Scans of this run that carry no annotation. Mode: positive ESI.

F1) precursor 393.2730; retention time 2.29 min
118.9732 -- 39 | 156.0238 -- 52 |
171.1562 -- 39 | 184.1175 -- 49 |
205.7557 -- 35 | 206.9310 -- 40 |
242.1064 -- 36 | 253.0564 -- 57 |
257.9855 -- 59 | 337.8121 -- 34 |
338.9208 -- 50 | 338.9344 -- 93 |
339.2068 -- 50 | 340.3451 -- 39 |
348.1611 -- 42 | 349.0495 -- 100 |
357.8859 -- 35 | 367.0452 -- 65

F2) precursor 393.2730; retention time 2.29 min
155.0052 -- 26 | 200.9827 -- 34 |
233.0297 -- 29 | 250.9553 -- 33 |
262.8289 -- 24 | 264.9932 -- 31 |
274.9960 -- 53 | 284.1692 -- 100 |
285.6912 -- 26 | 292.9334 -- 34 |
303.1118 -- 33 | 311.1649 -- 27 |
312.1772 -- 26 | 338.9262 -- 91 |
351.0666 -- 36 | 354.2200 -- 27 |
355.1190 -- 23 | 365.2254 -- 28

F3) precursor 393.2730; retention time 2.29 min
95.0838 -- 40 | 143.0884 -- 71 |
156.9955 -- 46 | 193.0014 -- 75 |
246.8499 -- 48 | 262.0174 -- 48 |
275.9001 -- 95 | 276.8781 -- 58 |
312.9803 -- 80 | 336.9111 -- 89 |
336.9344 -- 45 | 339.9379 -- 45 |
345.9632 -- 83 | 349.0407 -- 67 |
349.0576 -- 65 | 353.1755 -- 66 |
354.2224 -- 100 | 356.2543 -- 58

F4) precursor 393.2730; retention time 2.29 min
149.0267 -- 31 | 264.9999 -- 43 |
271.0500 -- 35 | 278.8994 -- 29 |
286.8371 -- 35 | 288.9740 -- 25 |
302.3207 -- 28 | 304.8773 -- 56 |
310.9939 -- 46 | 311.1746 -- 39 |
313.1890 -- 48 | 313.2001 -- 100 |
330.0080 -- 33 | 338.9335 -- 37 |
350.8758 -- 29 | 351.1736 -- 33 |
352.2129 -- 30 | 354.2183 -- 41

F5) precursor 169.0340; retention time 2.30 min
66.0268 -- 4 | 70.0622 -- 8 |
72.0458 -- 3 | 73.9472 -- 4 |
78.9993 -- 39 | 86.0183 -- 22 |
88.0767 -- 5 | 88.9821 -- 47 |
96.9619 -- 25 | 102.0160 -- 4 |
112.9559 -- 3 | 113.0571 -- 5 |
128.9424 -- 5 | 128.9526 -- 17 |
130.0090 -- 100 | 131.0163 -- 6 |
131.9897 -- 5 | 133.0807 -- 4

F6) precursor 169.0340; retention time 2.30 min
70.0635 -- 5 | 70.0694 -- 7 |
78.9972 -- 23 | 86.0188 -- 17 |
88.9839 -- 24 | 89.0485 -- 5 |
96.9623 -- 17 | 102.0185 -- 8 |
128.9531 -- 16 | 129.0102 -- 5 |
130.0084 -- 100 | 130.9633 -- 4 |
131.0112 -- 6 | 132.9486 -- 4 |
148.0217 -- 3

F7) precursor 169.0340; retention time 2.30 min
60.9864 -- 5 | 70.0623 -- 4 |
70.0695 -- 8 | 78.9978 -- 21 |
86.0198 -- 27 | 88.9806 -- 37 |
96.9628 -- 15 | 102.0128 -- 5 |
128.9482 -- 5 | 130.0086 -- 100 |
131.0083 -- 6 | 141.1030 -- 6 |
153.0745 -- 6 | 162.9955 -- 7

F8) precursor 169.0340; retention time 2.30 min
70.0643 -- 8 | 78.9986 -- 38 |
86.0192 -- 11 | 88.9818 -- 33 |
96.9622 -- 16 | 98.9590 -- 3 |
102.0143 -- 9 | 128.9507 -- 17 |
130.0073 -- 100 | 147.0179 -- 4 |
153.0584 -- 3

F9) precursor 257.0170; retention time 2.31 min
76.0578 -- 50 | 132.9995 -- 65 |
137.0496 -- 59 | 140.9549 -- 41 |
160.9253 -- 45 | 168.9476 -- 45 |
169.2128 -- 50 | 170.9684 -- 45 |
176.9308 -- 61 | 197.0367 -- 47 |
199.0188 -- 94 | 209.9862 -- 35 |
213.0719 -- 73 | 215.0168 -- 100 |
215.0542 -- 36 | 217.0283 -- 35 |
220.0518 -- 50 | 243.0966 -- 37

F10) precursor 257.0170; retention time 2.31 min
100.0260 -- 30 | 111.9672 -- 20 |
133.0034 -- 100 | 142.0741 -- 19 |
168.9463 -- 33 | 169.0152 -- 19 |
176.9872 -- 26 | 188.9039 -- 19 |
197.0208 -- 19 | 198.0405 -- 59 |
198.9332 -- 22 | 199.0213 -- 29 |
215.0175 -- 34 | 215.0571 -- 38 |
217.0345 -- 20 | 218.1128 -- 21 |
221.0485 -- 17 | 239.0842 -- 22

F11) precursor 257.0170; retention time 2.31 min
74.0617 -- 17 | 95.0836 -- 57 |
133.0016 -- 79 | 153.0255 -- 31 |
158.9715 -- 18 | 168.9241 -- 24 |
168.9476 -- 47 | 170.0267 -- 48 |
171.0329 -- 18 | 174.9427 -- 21 |
188.9126 -- 100 | 192.9399 -- 77 |
197.0478 -- 50 | 199.0228 -- 35 |
199.0547 -- 19 | 222.9639 -- 23 |
239.0598 -- 21 | 243.0826 -- 29

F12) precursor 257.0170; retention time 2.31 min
130.9937 -- 16 | 133.0023 -- 100 |
140.9581 -- 22 | 144.0819 -- 14 |
150.1366 -- 14 | 153.0135 -- 20 |
160.9126 -- 25 | 170.9876 -- 38 |
172.0208 -- 26 | 195.0269 -- 23 |
198.0367 -- 12 | 199.0218 -- 16 |
199.0390 -- 16 | 212.0264 -- 19 |
215.0522 -- 26 | 216.0891 -- 12 |
218.1191 -- 13 | 239.0835 -- 14

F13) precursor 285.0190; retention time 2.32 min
179.9262 -- 15 | 184.9126 -- 42 |
186.9093 -- 39 | 188.9076 -- 64 |
200.8628 -- 18 | 206.9069 -- 32 |
206.9228 -- 84 | 211.0562 -- 39 |
215.0880 -- 19 | 222.9829 -- 20 |
225.0754 -- 71 | 225.1310 -- 25 |
239.0580 -- 50 | 241.1109 -- 16 |
243.0783 -- 100 | 247.9230 -- 16 |
252.0930 -- 22 | 267.0895 -- 39

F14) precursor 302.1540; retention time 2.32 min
84.0840 -- 12 | 102.0911 -- 26 |
123.1179 -- 36 | 168.9781 -- 29 |
172.8629 -- 28 | 172.9380 -- 15 |
183.0570 -- 16 | 217.8473 -- 12 |
217.8629 -- 12 | 223.8618 -- 18 |
223.9162 -- 11 | 234.1895 -- 12 |
239.0598 -- 13 | 257.0902 -- 12 |
264.9991 -- 11 | 283.0720 -- 16 |
285.0654 -- 100 | 287.0656 -- 17

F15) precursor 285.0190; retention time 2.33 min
140.9565 -- 16 | 186.9090 -- 27 |
188.9071 -- 100 | 206.9192 -- 39 |
207.9455 -- 28 | 225.0756 -- 20 |
227.1442 -- 15 | 229.0617 -- 18 |
243.0821 -- 34 | 243.0976 -- 19 |
244.0044 -- 31 | 244.0767 -- 15 |
252.1056 -- 21 | 253.0888 -- 16 |
267.9956 -- 15 | 268.0615 -- 35 |
268.0912 -- 29 | 268.9711 -- 27

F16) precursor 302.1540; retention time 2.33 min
102.0931 -- 100 | 128.1109 -- 13 |
139.0432 -- 13 | 171.0620 -- 19 |
172.8623 -- 11 | 182.8361 -- 10 |
205.0214 -- 11 | 217.8634 -- 34 |
217.9341 -- 10 | 223.8683 -- 17 |
224.0052 -- 16 | 225.7922 -- 40 |
239.0591 -- 17 | 242.8845 -- 11 |
262.9942 -- 11 | 285.0667 -- 48 |
286.0658 -- 14 | 287.0638 -- 20

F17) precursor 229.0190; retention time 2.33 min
97.9673 -- 23 | 107.0274 -- 16 |
109.0686 -- 14 | 140.9528 -- 28 |
145.9346 -- 21 | 148.8994 -- 41 |
148.9107 -- 38 | 149.0698 -- 19 |
149.9102 -- 13 | 160.9150 -- 21 |
166.9173 -- 13 | 168.0231 -- 13 |
168.9503 -- 100 | 169.0115 -- 13 |
186.9546 -- 22 | 190.9895 -- 24 |
190.9980 -- 42 | 215.0864 -- 45

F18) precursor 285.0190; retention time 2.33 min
170.0947 -- 21 | 187.9047 -- 47 |
188.9078 -- 100 | 196.9577 -- 21 |
201.8637 -- 21 | 205.9134 -- 20 |
206.9156 -- 49 | 226.8668 -- 19 |
239.0722 -- 29 | 241.0836 -- 30 |
243.0777 -- 41 | 245.0760 -- 29 |
247.9193 -- 23 | 267.1396 -- 27 |
267.9907 -- 23 | 268.9823 -- 39 |
269.1026 -- 20 | 270.1754 -- 27

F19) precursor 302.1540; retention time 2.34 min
81.0689 -- 11 | 84.0828 -- 13 |
102.0921 -- 100 | 103.0972 -- 8 |
104.1006 -- 8 | 123.1181 -- 43 |
128.1053 -- 11 | 172.8603 -- 25 |
173.8749 -- 8 | 188.9043 -- 7 |
189.0337 -- 11 | 191.8567 -- 20 |
194.0690 -- 26 | 203.9346 -- 16 |
206.9246 -- 12 | 257.0955 -- 9 |
287.1558 -- 23 | 287.1908 -- 9

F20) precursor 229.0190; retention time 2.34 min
100.0457 -- 48 | 115.0392 -- 32 |
130.0046 -- 38 | 140.9512 -- 28 |
141.0071 -- 26 | 148.9126 -- 81 |
149.9098 -- 34 | 167.9644 -- 28 |
168.9498 -- 100 | 171.0245 -- 26 |
185.0737 -- 51 | 186.9264 -- 26 |
187.0212 -- 36 | 188.0503 -- 35 |
210.0228 -- 36 | 212.0391 -- 26 |
212.1250 -- 43 | 213.0334 -- 27

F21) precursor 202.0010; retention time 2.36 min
64.9391 -- 21 | 141.9585 -- 18 |
145.0181 -- 14 | 154.1978 -- 25 |
161.0547 -- 17 | 162.9979 -- 34 |
163.0077 -- 19 | 173.0535 -- 14 |
173.0635 -- 24 | 174.0651 -- 100 |
175.0703 -- 16 | 187.0367 -- 16 |
191.0002 -- 24

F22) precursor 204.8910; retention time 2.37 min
84.9595 -- 18 | 88.9808 -- 12 |
120.9549 -- 29 | 138.9638 -- 94 |
145.0580 -- 13 | 146.0061 -- 15 |
146.0280 -- 22 | 149.0572 -- 40 |
156.9692 -- 12 | 158.0072 -- 12 |
162.9946 -- 16 | 164.9798 -- 34 |
165.0129 -- 25 | 165.9758 -- 13 |
166.9596 -- 100 | 178.0769 -- 12 |
190.0292 -- 78 | 194.1671 -- 14

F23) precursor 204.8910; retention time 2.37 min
84.9605 -- 12 | 94.0310 -- 13 |
105.0684 -- 12 | 120.9582 -- 16 |
135.0081 -- 30 | 135.9846 -- 23 |
140.9511 -- 15 | 148.0126 -- 16 |
148.9484 -- 19 | 156.9705 -- 32 |
163.0027 -- 39 | 164.0889 -- 13 |
164.9783 -- 29 | 165.0152 -- 20 |
166.9621 -- 100 | 176.0821 -- 15 |
184.9716 -- 51 | 188.0507 -- 18

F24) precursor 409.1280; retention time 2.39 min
166.0721 -- 42 | 198.0528 -- 8 |
255.1177 -- 7 | 297.1641 -- 13 |
300.9916 -- 11 | 303.1999 -- 17 |
325.1994 -- 10 | 327.2131 -- 68 |
328.2105 -- 13 | 328.2261 -- 8 |
350.8764 -- 8 | 351.2126 -- 25 |
353.2256 -- 10 | 368.2371 -- 100 |
369.2270 -- 7 | 369.2498 -- 14 |
372.2474 -- 11 | 396.2297 -- 9

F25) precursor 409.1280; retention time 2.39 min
149.1335 -- 6 | 161.0986 -- 7 |
166.0739 -- 47 | 223.0920 -- 11 |
270.3239 -- 7 | 281.2038 -- 11 |
294.8499 -- 16 | 325.1958 -- 17 |
327.2098 -- 79 | 328.2116 -- 13 |
345.2213 -- 25 | 351.2111 -- 19 |
353.0341 -- 7 | 368.2379 -- 100 |
368.9980 -- 7 | 369.2515 -- 14 |
370.2386 -- 13 | 394.9611 -- 14

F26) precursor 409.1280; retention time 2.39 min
166.0738 -- 31 | 257.9138 -- 6 |
257.9537 -- 6 | 269.1364 -- 6 |
297.1653 -- 8 | 325.1913 -- 12 |
325.2053 -- 12 | 327.0786 -- 9 |
327.2092 -- 100 | 328.2160 -- 26 |
345.2250 -- 14 | 346.2274 -- 6 |
351.2074 -- 8 | 353.2299 -- 9 |
368.2391 -- 89 | 369.2473 -- 31 |
375.2163 -- 12 | 393.2483 -- 10

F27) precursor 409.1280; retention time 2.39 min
166.0751 -- 84 | 169.0524 -- 13 |
191.0668 -- 9 | 225.1268 -- 9 |
275.1496 -- 10 | 282.0568 -- 12 |
282.2130 -- 9 | 325.1973 -- 13 |
327.2136 -- 100 | 328.2137 -- 13 |
345.2241 -- 22 | 348.8995 -- 9 |
351.2190 -- 32 | 353.2216 -- 8 |
368.2391 -- 82 | 369.2425 -- 21 |
371.0887 -- 8 | 377.1162 -- 9

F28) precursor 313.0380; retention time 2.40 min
76.8821 -- 54 | 93.0734 -- 56 |
105.8846 -- 56 | 108.0217 -- 100 |
129.8902 -- 44 | 131.0862 -- 92 |
157.0795 -- 79 | 163.1362 -- 42 |
179.1293 -- 53 | 195.0302 -- 71 |
200.1784 -- 50 | 234.9175 -- 42 |
243.8739 -- 54 | 249.8560 -- 49 |
252.9882 -- 43 | 269.7575 -- 46 |
279.0566 -- 45 | 298.1927 -- 55

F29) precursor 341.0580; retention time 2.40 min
229.0412 -- 39 | 238.0824 -- 21 |
239.0262 -- 23 | 241.9966 -- 21 |
257.8869 -- 22 | 259.8801 -- 21 |
268.8987 -- 56 | 290.9379 -- 30 |
295.9907 -- 22 | 298.0705 -- 21 |
299.0790 -- 22 | 301.0820 -- 34 |
301.1220 -- 23 | 306.0369 -- 100 |
313.0312 -- 22 | 322.9593 -- 30 |
323.1937 -- 39 | 326.2169 -- 28

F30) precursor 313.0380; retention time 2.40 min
188.9013 -- 100 | 189.1057 -- 39 |
201.9488 -- 47 | 205.8792 -- 58 |
224.9287 -- 41 | 225.8794 -- 52 |
229.1012 -- 38 | 230.9273 -- 37 |
234.9067 -- 100 | 254.0609 -- 85 |
254.9127 -- 39 | 256.9447 -- 39 |
257.9462 -- 46 | 268.0535 -- 98 |
295.0732 -- 49 | 295.1016 -- 41 |
298.1993 -- 43 | 299.0176 -- 45

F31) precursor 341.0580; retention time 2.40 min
172.8510 -- 22 | 172.8668 -- 18 |
210.9254 -- 31 | 214.8406 -- 17 |
228.8698 -- 22 | 232.8730 -- 19 |
239.8950 -- 24 | 240.8836 -- 22 |
243.9583 -- 22 | 254.9092 -- 28 |
259.9248 -- 18 | 263.9451 -- 52 |
282.0567 -- 26 | 295.0463 -- 24 |
301.0781 -- 100 | 304.9581 -- 33 |
307.2204 -- 39 | 312.9905 -- 21

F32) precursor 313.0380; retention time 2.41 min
122.0724 -- 51 | 123.0721 -- 100 |
141.0035 -- 30 | 160.0779 -- 28 |
186.0360 -- 25 | 202.9242 -- 30 |
213.8598 -- 21 | 220.9308 -- 28 |
225.8785 -- 24 | 227.0911 -- 23 |
232.8781 -- 36 | 232.9327 -- 23 |
234.8632 -- 22 | 250.0292 -- 35 |
269.1985 -- 24 | 274.0017 -- 30 |
297.1748 -- 22 | 298.1938 -- 24

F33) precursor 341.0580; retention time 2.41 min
117.0867 -- 56 | 172.8621 -- 52 |
212.9363 -- 100 | 217.8219 -- 66 |
229.0184 -- 53 | 238.9104 -- 48 |
242.8737 -- 90 | 247.0580 -- 49 |
256.9298 -- 49 | 259.8804 -- 71 |
260.8803 -- 58 | 270.9904 -- 79 |
280.9753 -- 62 | 301.1879 -- 83 |
301.9278 -- 56 | 303.0586 -- 55 |
307.8924 -- 97 | 327.1964 -- 64

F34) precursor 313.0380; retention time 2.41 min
122.0727 -- 29 | 145.0760 -- 27 |
159.0320 -- 27 | 168.9853 -- 31 |
188.9014 -- 69 | 225.0307 -- 28 |
230.8879 -- 60 | 240.9715 -- 40 |
251.9192 -- 27 | 254.0676 -- 29 |
254.9329 -- 29 | 255.0507 -- 52 |
255.0900 -- 31 | 255.1261 -- 29 |
256.0524 -- 39 | 271.0826 -- 27 |
274.0426 -- 100 | 297.0633 -- 39

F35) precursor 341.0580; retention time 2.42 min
154.0466 -- 47 | 174.8747 -- 44 |
180.8899 -- 37 | 183.9985 -- 47 |
188.9622 -- 47 | 193.9931 -- 33 |
204.9530 -- 39 | 214.8764 -- 33 |
214.9433 -- 33 | 223.8712 -- 40 |
229.0359 -- 35 | 234.9374 -- 66 |
242.9133 -- 42 | 281.9833 -- 36 |
301.0782 -- 100 | 326.1908 -- 86 |
326.9730 -- 31 | 328.9607 -- 45

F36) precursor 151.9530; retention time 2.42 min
72.9379 -- 22 | 97.0093 -- 24 |
113.9626 -- 100 | 115.9903 -- 16 |
121.0685 -- 12 | 123.0627 -- 75 |
124.0421 -- 13 | 124.0678 -- 28 |
138.0928 -- 11

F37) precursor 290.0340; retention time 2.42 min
160.0152 -- 10 | 160.9633 -- 38 |
161.9214 -- 19 | 178.0296 -- 9 |
188.9018 -- 32 | 188.9240 -- 7 |
189.0400 -- 7 | 189.9121 -- 18 |
200.0519 -- 9 | 204.9506 -- 100 |
206.9107 -- 12 | 222.9634 -- 31 |
233.9048 -- 24 | 244.0737 -- 8 |
248.9965 -- 9 | 250.9594 -- 34 |
254.0615 -- 11 | 272.0726 -- 14

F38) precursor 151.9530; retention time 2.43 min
55.9341 -- 14 | 70.9432 -- 23 |
72.9364 -- 28 | 72.9447 -- 16 |
107.0856 -- 22 | 110.0633 -- 27 |
111.9841 -- 25 | 113.9637 -- 100 |
114.0646 -- 20 | 114.9910 -- 36 |
123.0716 -- 11 | 124.0728 -- 21 |
134.0596 -- 12 | 137.0633 -- 14

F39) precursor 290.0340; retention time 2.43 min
130.9932 -- 11 | 160.0182 -- 24 |
160.9586 -- 17 | 161.9207 -- 23 |
178.0287 -- 8 | 182.0430 -- 8 |
188.9055 -- 53 | 204.9491 -- 100 |
206.9189 -- 25 | 216.0045 -- 9 |
222.9616 -- 33 | 232.9170 -- 8 |
233.9039 -- 12 | 244.0758 -- 15 |
250.9520 -- 43 | 254.0483 -- 35 |
254.0618 -- 21 | 272.0809 -- 18

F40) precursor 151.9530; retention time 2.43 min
70.9443 -- 15 | 72.9390 -- 19 |
74.0161 -- 11 | 100.9501 -- 26 |
113.9631 -- 100 | 117.9634 -- 16 |
120.0122 -- 40 | 124.0492 -- 10 |
126.0865 -- 24 | 133.0228 -- 10 |
133.9698 -- 12 | 134.1000 -- 12

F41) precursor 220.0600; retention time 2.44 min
56.9425 -- 8 | 90.0577 -- 10 |
96.9711 -- 8 | 97.9689 -- 100 |
113.9638 -- 21 | 137.9655 -- 7 |
141.9598 -- 40 | 142.0896 -- 8 |
149.0401 -- 7 | 165.0495 -- 10 |
178.0106 -- 9 | 180.0067 -- 13 |
181.0079 -- 8 | 184.0975 -- 12 |
201.0658 -- 9 | 202.1064 -- 10 |
204.9510 -- 10 | 220.0625 -- 8

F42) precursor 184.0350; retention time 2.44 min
79.0544 -- 4 | 80.0477 -- 5 |
96.0840 -- 4 | 97.9685 -- 100 |
98.9686 -- 4 | 100.9587 -- 22 |
102.9583 -- 5 | 113.9655 -- 10 |
115.0398 -- 7 | 124.0769 -- 6 |
127.0855 -- 7 | 141.0605 -- 4 |
141.9591 -- 24 | 141.9832 -- 11 |
143.9324 -- 5 | 145.0070 -- 7 |
167.0649 -- 6 | 167.0895 -- 7

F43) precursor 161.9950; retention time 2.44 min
65.0341 -- 33 | 80.9475 -- 53 |
93.0632 -- 24 | 102.0128 -- 100 |
119.0489 -- 27 | 120.0563 -- 85 |
121.0578 -- 16 | 124.9581 -- 60 |
131.0517 -- 24 | 133.0674 -- 16 |
134.0630 -- 26 | 136.0223 -- 33 |
143.0733 -- 20 | 144.0391 -- 48 |
145.0788 -- 21 | 146.0179 -- 25 |
146.0737 -- 30 | 146.1021 -- 20

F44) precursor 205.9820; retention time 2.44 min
121.9601 -- 33 | 122.9689 -- 53 |
123.0851 -- 15 | 138.9658 -- 69 |
146.9709 -- 48 | 149.0691 -- 19 |
156.9793 -- 26 | 160.0360 -- 17 |
164.9728 -- 41 | 164.9835 -- 39 |
165.0749 -- 40 | 166.9577 -- 74 |
166.9738 -- 22 | 169.0417 -- 32 |
171.0768 -- 20 | 172.0158 -- 19 |
188.0398 -- 100 | 190.0855 -- 15

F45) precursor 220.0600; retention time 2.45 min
96.9606 -- 3 | 97.9705 -- 100 |
98.0397 -- 3 | 118.0634 -- 4 |
124.0722 -- 5 | 141.0075 -- 8 |
141.9594 -- 29 | 156.9735 -- 3 |
162.0568 -- 3 | 165.0543 -- 7 |
183.0267 -- 3 | 184.0986 -- 12 |
185.9881 -- 5 | 201.0469 -- 3 |
201.0656 -- 6 | 204.9534 -- 3 |
206.0098 -- 4 | 207.0326 -- 4

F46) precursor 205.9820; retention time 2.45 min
91.0021 -- 16 | 131.9281 -- 69 |
132.0401 -- 36 | 136.9860 -- 22 |
138.9660 -- 51 | 139.0866 -- 19 |
140.9469 -- 62 | 146.9721 -- 49 |
156.9714 -- 29 | 164.8979 -- 22 |
165.0040 -- 30 | 165.0265 -- 20 |
166.0233 -- 18 | 166.8947 -- 20 |
166.9581 -- 100 | 188.0286 -- 96 |
188.0946 -- 21 | 192.0723 -- 22

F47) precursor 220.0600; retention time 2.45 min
92.0519 -- 10 | 95.9721 -- 13 |
97.9635 -- 45 | 97.9711 -- 100 |
113.9648 -- 13 | 135.0423 -- 16 |
141.9606 -- 88 | 160.9682 -- 9 |
165.0211 -- 19 | 165.0531 -- 19 |
178.0115 -- 9 | 181.0144 -- 11 |
183.0239 -- 19 | 184.0608 -- 11 |
201.0478 -- 10 | 205.1138 -- 18 |
206.0119 -- 14 | 220.0627 -- 15

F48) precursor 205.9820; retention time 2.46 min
128.0527 -- 45 | 138.9638 -- 90 |
140.9575 -- 37 | 147.9703 -- 47 |
148.0795 -- 57 | 148.9504 -- 39 |
153.0787 -- 35 | 163.0044 -- 59 |
164.9772 -- 82 | 166.9619 -- 100 |
166.9735 -- 89 | 167.9533 -- 39 |
177.0838 -- 53 | 178.0800 -- 46 |
182.9923 -- 37 | 187.0581 -- 38 |
188.0711 -- 33 | 189.0400 -- 28

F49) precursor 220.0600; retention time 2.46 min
96.9619 -- 4 | 97.9700 -- 100 |
113.9639 -- 4 | 137.9652 -- 4 |
138.9761 -- 5 | 141.9601 -- 30 |
150.0390 -- 6 | 160.9592 -- 6 |
161.0480 -- 4 | 175.0557 -- 6 |
182.0089 -- 8 | 182.9920 -- 5 |
183.0237 -- 8 | 201.0697 -- 4 |
202.1081 -- 5 | 204.0803 -- 4 |
204.9481 -- 5 | 206.0100 -- 5

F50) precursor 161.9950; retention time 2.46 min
62.9519 -- 58 | 95.0665 -- 53 |
96.9347 -- 47 | 102.0088 -- 94 |
102.0174 -- 88 | 107.0471 -- 50 |
120.0374 -- 59 | 120.0567 -- 56 |
121.0683 -- 38 | 122.9578 -- 65 |
123.0013 -- 59 | 124.9578 -- 46 |
133.0481 -- 91 | 136.0756 -- 100 |
144.0447 -- 56 | 146.0721 -- 58 |
148.1129 -- 38 | 160.0330 -- 53

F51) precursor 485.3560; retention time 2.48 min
54.9982 -- 4 | 61.9769 -- 5 |
115.9226 -- 4 | 162.0959 -- 5 |
174.0706 -- 6 | 184.1720 -- 20 |
194.2209 -- 6 | 199.0162 -- 4 |
203.9548 -- 4 | 220.9404 -- 4 |
298.2192 -- 4 | 302.1941 -- 4 |
368.3376 -- 4 | 385.2676 -- 6 |
410.9943 -- 6 | 444.9680 -- 4 |
445.1469 -- 4 | 485.3563 -- 100

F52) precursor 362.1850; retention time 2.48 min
67.0577 -- 41 | 102.0901 -- 100 |
161.0984 -- 40 | 203.8655 -- 42 |
226.9932 -- 35 | 242.9904 -- 88 |
248.0000 -- 81 | 258.8484 -- 40 |
269.9718 -- 62 | 276.8894 -- 43 |
277.0766 -- 61 | 279.9915 -- 40 |
280.9912 -- 40 | 317.9611 -- 44 |
320.8915 -- 49 | 322.8960 -- 45 |
325.2393 -- 63 | 342.0622 -- 50

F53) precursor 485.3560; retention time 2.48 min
102.0870 -- 4 | 184.1719 -- 14 |
199.0288 -- 4 | 270.8665 -- 3 |
302.1916 -- 10 | 303.2056 -- 4 |
310.1609 -- 5 | 318.2915 -- 4 |
335.8370 -- 5 | 356.8311 -- 3 |
357.8355 -- 3 | 358.9687 -- 5 |
364.9399 -- 3 | 385.2659 -- 3 |
385.2852 -- 4 | 397.3138 -- 4 |
406.9194 -- 3 | 485.3584 -- 100

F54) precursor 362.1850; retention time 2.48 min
81.0728 -- 58 | 102.0906 -- 51 |
123.1157 -- 60 | 193.9637 -- 35 |
207.9685 -- 76 | 222.9631 -- 42 |
233.9042 -- 55 | 242.9125 -- 41 |
246.9128 -- 36 | 247.0007 -- 52 |
272.0801 -- 70 | 274.8697 -- 40 |
276.9960 -- 50 | 301.0406 -- 72 |
303.0252 -- 56 | 322.8842 -- 100 |
343.0959 -- 41 | 345.1245 -- 52

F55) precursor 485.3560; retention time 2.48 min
102.0944 -- 4 | 184.1694 -- 15 |
199.0248 -- 4 | 256.9565 -- 2 |
302.1911 -- 4 | 302.2069 -- 3 |
318.7780 -- 2 | 329.0123 -- 2 |
345.2496 -- 3 | 385.2760 -- 2 |
388.3995 -- 2 | 421.9688 -- 4 |
427.2172 -- 2 | 435.9518 -- 3 |
443.2719 -- 3 | 444.2316 -- 5 |
445.1659 -- 2 | 485.3582 -- 100

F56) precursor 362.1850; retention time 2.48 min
102.0892 -- 44 | 102.0967 -- 100 |
105.0393 -- 29 | 147.1190 -- 30 |
205.1352 -- 44 | 260.8625 -- 31 |
260.9566 -- 84 | 261.9208 -- 37 |
261.9378 -- 29 | 273.9999 -- 34 |
274.8911 -- 33 | 284.0614 -- 43 |
304.9123 -- 29 | 304.9748 -- 35 |
317.2242 -- 43 | 323.2221 -- 31 |
325.1479 -- 28 | 334.0427 -- 43

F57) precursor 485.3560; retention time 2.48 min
131.0910 -- 3 | 173.0377 -- 4 |
184.1704 -- 7 | 217.0446 -- 12 |
324.2193 -- 4 | 351.0408 -- 5 |
358.8645 -- 3 | 367.7932 -- 5 |
375.0011 -- 4 | 380.9684 -- 3 |
385.8276 -- 3 | 397.2182 -- 6 |
399.1488 -- 3 | 406.0131 -- 3 |
427.1689 -- 3 | 442.2964 -- 3 |
445.1797 -- 3 | 485.3605 -- 100

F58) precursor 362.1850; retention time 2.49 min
67.0539 -- 19 | 102.0924 -- 100 |
176.9570 -- 17 | 198.9794 -- 20 |
204.9588 -- 18 | 238.9624 -- 15 |
238.9921 -- 16 | 244.8546 -- 19 |
246.9998 -- 16 | 262.8632 -- 26 |
274.0191 -- 17 | 280.9214 -- 43 |
282.9471 -- 25 | 283.8302 -- 28 |
287.9868 -- 15 | 302.9023 -- 19 |
320.9150 -- 16 | 325.0404 -- 20

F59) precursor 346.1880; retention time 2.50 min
79.9425 -- 40 | 81.0791 -- 36 |
94.0951 -- 30 | 102.0912 -- 100 |
161.8213 -- 41 | 173.8699 -- 32 |
180.0898 -- 37 | 180.9985 -- 34 |
216.0639 -- 48 | 219.9761 -- 31 |
242.9833 -- 38 | 246.1428 -- 72 |
247.1320 -- 36 | 258.8733 -- 36 |
268.0203 -- 29 | 268.9659 -- 40 |
280.9574 -- 55 | 305.0484 -- 43

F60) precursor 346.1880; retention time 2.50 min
84.0824 -- 54 | 102.0926 -- 98 |
194.9598 -- 37 | 196.9373 -- 37 |
206.0128 -- 56 | 213.0660 -- 41 |
219.1366 -- 46 | 223.0549 -- 76 |
230.8688 -- 90 | 233.0580 -- 54 |
234.9159 -- 51 | 240.1041 -- 66 |
243.0464 -- 47 | 251.9804 -- 63 |
258.8740 -- 77 | 298.0073 -- 78 |
307.1195 -- 100 | 308.0545 -- 38

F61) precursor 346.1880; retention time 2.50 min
67.0553 -- 20 | 92.0661 -- 16 |
165.1655 -- 24 | 185.9159 -- 17 |
188.9069 -- 25 | 199.0274 -- 25 |
201.0508 -- 28 | 214.8383 -- 19 |
217.9896 -- 23 | 219.8616 -- 24 |
229.1110 -- 21 | 246.9379 -- 24 |
258.8731 -- 29 | 262.9476 -- 18 |
263.9850 -- 100 | 268.0047 -- 26 |
307.9901 -- 22 | 308.0408 -- 28

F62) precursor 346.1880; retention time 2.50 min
102.0912 -- 100 | 161.0864 -- 44 |
173.8694 -- 29 | 188.9760 -- 23 |
223.8710 -- 24 | 230.8714 -- 27 |
231.0750 -- 27 | 258.8856 -- 33 |
260.9704 -- 39 | 265.8948 -- 24 |
276.0067 -- 29 | 304.0596 -- 25 |
305.0014 -- 24 | 309.0580 -- 29 |
315.8714 -- 24 | 317.1187 -- 29 |
327.1275 -- 24 | 331.1297 -- 54

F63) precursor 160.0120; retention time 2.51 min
60.0295 -- 17 | 70.0341 -- 20 |
76.0713 -- 35 | 90.0685 -- 31 |
92.0500 -- 16 | 102.0145 -- 14 |
104.8679 -- 21 | 111.0002 -- 29 |
117.0602 -- 14 | 122.9648 -- 16 |
131.0725 -- 15 | 133.0466 -- 31 |
144.0427 -- 100 | 145.0501 -- 33 |
156.9013 -- 19

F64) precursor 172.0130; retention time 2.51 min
78.9988 -- 38 | 86.0196 -- 21 |
87.0243 -- 3 | 88.9833 -- 20 |
97.0066 -- 3 | 102.0122 -- 12 |
102.0222 -- 4 | 106.9924 -- 7 |
112.9554 -- 5 | 116.9773 -- 11 |
127.0550 -- 5 | 130.0092 -- 100 |
130.0695 -- 10 | 131.0139 -- 5 |
146.0621 -- 5 | 147.0648 -- 3 |
158.0593 -- 7

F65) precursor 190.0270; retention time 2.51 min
80.9452 -- 14 | 81.9546 -- 8 |
98.0988 -- 8 | 99.9398 -- 22 |
109.9503 -- 19 | 121.9685 -- 11 |
127.0533 -- 8 | 130.0112 -- 10 |
146.0538 -- 8 | 148.0457 -- 14 |
149.9611 -- 8 | 164.0735 -- 11 |
166.0922 -- 8 | 172.0737 -- 100 |
172.1862 -- 11 | 173.0719 -- 58 |
174.0572 -- 42 | 174.1471 -- 27

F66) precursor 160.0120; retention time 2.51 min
102.0175 -- 7 | 133.0628 -- 3 |
143.0412 -- 3 | 144.0452 -- 100 |
145.0499 -- 15

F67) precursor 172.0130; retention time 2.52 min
60.9875 -- 10 | 78.9963 -- 35 |
86.0199 -- 18 | 87.0233 -- 3 |
88.9837 -- 34 | 102.0126 -- 3 |
114.9937 -- 4 | 116.9754 -- 5 |
128.0405 -- 5 | 130.0079 -- 100 |
130.0659 -- 7 | 131.0105 -- 9 |
148.0767 -- 4 | 158.0480 -- 5 |
158.0588 -- 3

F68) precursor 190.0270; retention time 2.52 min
98.9616 -- 17 | 109.9466 -- 26 |
109.9690 -- 31 | 113.0204 -- 16 |
116.9650 -- 30 | 129.0163 -- 21 |
132.0455 -- 35 | 135.0412 -- 26 |
145.0634 -- 22 | 146.0575 -- 30 |
148.0311 -- 16 | 150.0552 -- 100 |
161.0951 -- 16 | 162.0576 -- 34 |
163.0535 -- 20 | 172.0763 -- 97 |
174.0534 -- 67 | 175.0537 -- 22

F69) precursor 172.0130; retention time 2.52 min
78.9973 -- 31 | 83.9688 -- 3 |
86.0208 -- 29 | 86.0762 -- 7 |
88.9832 -- 28 | 102.0101 -- 3 |
116.9777 -- 11 | 130.0082 -- 100 |
130.0696 -- 4 | 131.0016 -- 6 |
131.0481 -- 8 | 146.0657 -- 4 |
149.0363 -- 6 | 158.0594 -- 9

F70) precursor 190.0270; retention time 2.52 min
78.9691 -- 11 | 81.0483 -- 12 |
81.9557 -- 12 | 108.0809 -- 13 |
108.9478 -- 12 | 108.9596 -- 15 |
122.0631 -- 15 | 134.0608 -- 18 |
146.0620 -- 18 | 147.0247 -- 12 |
148.0406 -- 45 | 150.0556 -- 100 |
150.9634 -- 23 | 151.0555 -- 22 |
161.0664 -- 11 | 172.0820 -- 12 |
174.0584 -- 77 | 175.0163 -- 18

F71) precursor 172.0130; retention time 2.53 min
60.9864 -- 5 | 78.9984 -- 22 |
86.0158 -- 6 | 86.0228 -- 11 |
88.9818 -- 56 | 102.0075 -- 4 |
106.9984 -- 5 | 130.0099 -- 100 |
130.9665 -- 12 | 131.0151 -- 7 |
131.0318 -- 3 | 131.0487 -- 4 |
132.0177 -- 5 | 132.0442 -- 7 |
146.0637 -- 8 | 156.0897 -- 3 |
156.1393 -- 4 | 158.0590 -- 5

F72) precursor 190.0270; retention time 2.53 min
81.9549 -- 15 | 97.0457 -- 46 |
121.9704 -- 14 | 135.0623 -- 19 |
137.9642 -- 30 | 144.0441 -- 29 |
146.0673 -- 28 | 147.0251 -- 19 |
148.0408 -- 69 | 150.0559 -- 72 |
151.0589 -- 30 | 152.0249 -- 25 |
162.0556 -- 44 | 172.0469 -- 17 |
173.0347 -- 14 | 174.0539 -- 100 |
174.1038 -- 18 | 174.1523 -- 18

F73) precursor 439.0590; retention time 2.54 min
234.0338 -- 3 | 250.0256 -- 3 |
278.0267 -- 5 | 347.0610 -- 4 |
349.0828 -- 5 | 365.0751 -- 5 |
393.0677 -- 100 | 394.0698 -- 18 |
395.0703 -- 4 | 395.0873 -- 3 |
411.0801 -- 20 | 412.0811 -- 5

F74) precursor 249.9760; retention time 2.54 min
136.0619 -- 33 | 142.9085 -- 24 |
175.0828 -- 52 | 176.0559 -- 22 |
183.9343 -- 21 | 190.0005 -- 51 |
190.0426 -- 100 | 192.0203 -- 78 |
192.9834 -- 32 | 206.0441 -- 39 |
209.0244 -- 27 | 210.0416 -- 26 |
232.0189 -- 27 | 233.0194 -- 23 |
234.0236 -- 46 | 234.0397 -- 60 |
234.0770 -- 25 | 235.0378 -- 34

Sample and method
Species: Lecanicillium psalliotae
Acquired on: Xevo TQ MS
Medium: brown rice
Strain: H35
Study: L psaliote H35 pure compared on three substrates
Accession: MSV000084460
